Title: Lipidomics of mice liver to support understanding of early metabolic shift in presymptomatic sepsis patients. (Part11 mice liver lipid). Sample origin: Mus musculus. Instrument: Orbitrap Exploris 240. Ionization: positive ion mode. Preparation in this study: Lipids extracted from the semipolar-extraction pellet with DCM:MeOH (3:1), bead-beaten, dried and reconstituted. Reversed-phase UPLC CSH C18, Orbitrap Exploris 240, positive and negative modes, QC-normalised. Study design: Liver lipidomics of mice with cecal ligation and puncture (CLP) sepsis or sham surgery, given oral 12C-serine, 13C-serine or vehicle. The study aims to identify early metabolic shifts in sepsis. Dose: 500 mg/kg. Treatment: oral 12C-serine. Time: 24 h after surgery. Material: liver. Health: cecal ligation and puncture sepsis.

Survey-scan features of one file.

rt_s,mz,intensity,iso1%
794,700.551,8.2e5,-
794,817.603,8.1e5,-
794,624.237,8.1e5,-
794,779.824,7.7e5,-
794,794.208,7.0e5,-
794,801.589,6.8e5,-
794,783.453,6.7e5,-
794,792.585,6.5e5,-
794,758.567,6.4e5,-
794,820.104,6.2e5,-
794,691.673,5.6e5,-
794,625.237,5.6e5,-
794,846.626,5.4e5,98
794,759.896,5.1e5,-
794,790.706,5.1e5,-
794,776.448,4.9e5,-
794,870.637,4.8e5,-
794,1111.322,4.2e5,-
794,840.118,4.2e5,-
794,814.223,3.8e5,-
795,807.095,7.6e5,69
795,812.723,7.4e5,-
795,788.830,7.2e5,-
795,640.565,6.5e5,-
795,784.130,6.3e5,-
795,827.106,5.7e5,-
795,834.365,5.0e5,-
795,834.115,4.9e5,-
795,841.740,4.8e5,-
795,834.485,4.4e5,-
795,823.605,9.3e5,-
795,841.614,6.7e5,-
795,803.216,6.2e5,-
795,784.021,6.1e5,-
795,796.336,5.8e5,-
795,745.216,5.4e5,-
795,763.066,5.2e5,-
795,865.260,4.6e5,-
795,767.065,4.4e5,-
795,821.651,4.4e5,-
795,747.222,4.3e5,-
795,894.659,4.2e5,-
795,1125.831,3.9e5,-
795,742.102,3.6e5,-
795,803.093,3.6e5,-
795,828.984,3.4e5,-
796,810.598,1.1e6,-
796,766.566,1.0e6,-
796,756.560,8.7e5,-
796,822.602,8.1e5,-
796,767.786,8.0e5,-
796,861.632,7.3e5,-
796,818.101,7.2e5,-
796,730.540,6.6e5,-
796,748.553,6.6e5,-
796,792.459,6.5e5,-
796,818.564,6.5e5,-
796,825.106,6.3e5,71
796,751.556,5.8e5,116
796,823.479,5.5e5,-
796,784.243,5.5e5,-
796,763.007,5.4e5,-
796,665.512,5.3e5,-
796,740.217,5.1e5,-
796,762.896,5.1e5,-
796,835.989,4.9e5,-
796,915.678,4.9e5,-
796,852.625,4.9e5,-
796,761.341,4.8e5,-
796,756.898,4.7e5,-
796,774.239,4.4e5,-
796,750.220,4.4e5,-
796,660.556,4.2e5,-
796,915.881,4.2e5,-
796,916.085,4.2e5,-
796,768.121,4.0e5,-
796,803.339,3.9e5,-
796,781.326,3.8e5,-
796,760.004,3.8e5,-
796,904.474,3.8e5,-
796,815.849,3.4e5,142
796,854.377,3.3e5,-
797,790.582,9.5e5,-
797,832.610,9.1e5,-
797,772.571,8.5e5,-
797,732.542,6.4e5,-
797,779.243,6.3e5,-
797,797.838,6.3e5,-
797,830.608,6.3e5,-
797,780.797,6.2e5,-
797,823.730,5.8e5,-
797,766.342,5.8e5,-
797,837.993,5.6e5,-
797,790.464,5.5e5,-
797,776.245,5.2e5,79
797,1154.853,5.2e5,-
797,785.691,5.1e5,-
797,788.703,5.1e5,-
797,789.023,4.7e5,-
797,857.634,4.5e5,-
797,774.126,4.5e5,127
797,850.747,4.3e5,-
797,805.216,4.2e5,-
797,743.659,4.1e5,-
797,783.203,4.0e5,-
797,735.543,3.9e5,-
797,868.637,3.8e5,-
797,783.079,3.8e5,-
797,876.140,3.7e5,-
797,795.636,3.7e5,116
797,865.387,2.9e5,-
797,813.684,1.5e6,46
797,775.908,7.7e5,-
797,761.449,6.9e5,-
797,769.234,6.2e5,-
797,776.016,6.1e5,-
797,769.457,6.1e5,-
797,810.472,6.0e5,-
797,839.493,5.9e5,-
797,835.868,5.9e5,-
797,805.096,5.8e5,-
797,832.486,5.8e5,-
797,751.663,5.7e5,-
797,741.550,5.6e5,-
797,785.917,5.6e5,-
797,786.954,5.5e5,-
797,793.584,5.4e5,81
797,779.456,5.3e5,-
797,843.370,5.2e5,-
797,1155.103,4.8e5,-
797,821.355,4.8e5,-
797,809.928,4.7e5,-
797,827.233,4.6e5,-
797,841.493,4.5e5,-
797,758.004,4.5e5,94
797,927.688,4.4e5,-
797,737.215,4.4e5,-
797,839.742,4.4e5,-
797,808.969,4.3e5,-
797,781.018,4.2e5,-
797,787.245,4.1e5,-
797,788.914,4.0e5,-
797,865.636,3.7e5,-
797,843.244,3.6e5,-
797,848.873,3.6e5,-
797,759.778,3.5e5,-
797,779.949,2.4e5,-
798,806.598,8.9e5,-
798,777.574,8.9e5,-
798,766.120,7.7e5,-
798,771.014,7.7e5,-
798,850.625,6.3e5,-
798,892.660,6.2e5,-
798,793.696,5.8e5,-
798,777.459,5.6e5,-
798,803.472,5.4e5,-
798,939.099,4.9e5,-
798,830.489,4.8e5,-
798,845.121,4.8e5,-
798,805.467,4.8e5,-
798,783.910,4.8e5,-
798,825.356,4.8e5,-
798,769.348,4.6e5,80
798,770.901,4.3e5,-
798,844.646,4.3e5,-
798,846.872,4.2e5,-
798,749.888,4.2e5,-
798,793.962,4.1e5,-
798,1169.366,3.9e5,-
798,843.119,3.9e5,103
798,845.241,3.8e5,-
798,939.300,3.8e5,-
798,802.035,3.7e5,-
798,923.679,3.4e5,-
798,775.791,3.1e5,159
798,859.757,3.1e5,-
798,832.235,3.1e5,106
798,857.755,3.0e5,-
798,900.708,2.6e5,-
798,927.891,2.5e5,-
799,785.581,8.2e5,-
799,788.577,6.7e5,-
799,754.779,6.5e5,-
799,795.257,6.5e5,91
799,808.479,6.5e5,-
799,755.002,6.3e5,-
799,759.671,6.2e5,-
799,813.043,6.2e5,-
799,821.479,5.9e5,-
799,800.145,5.7e5,-
799,766.236,5.6e5,-
799,834.236,5.6e5,-
799,782.357,5.4e5,-
799,785.799,5.3e5,-
799,791.918,5.2e5,-
799,1169.614,4.9e5,-
799,801.474,4.8e5,-
799,782.466,4.6e5,-
799,828.859,4.5e5,-
799,783.799,4.5e5,-
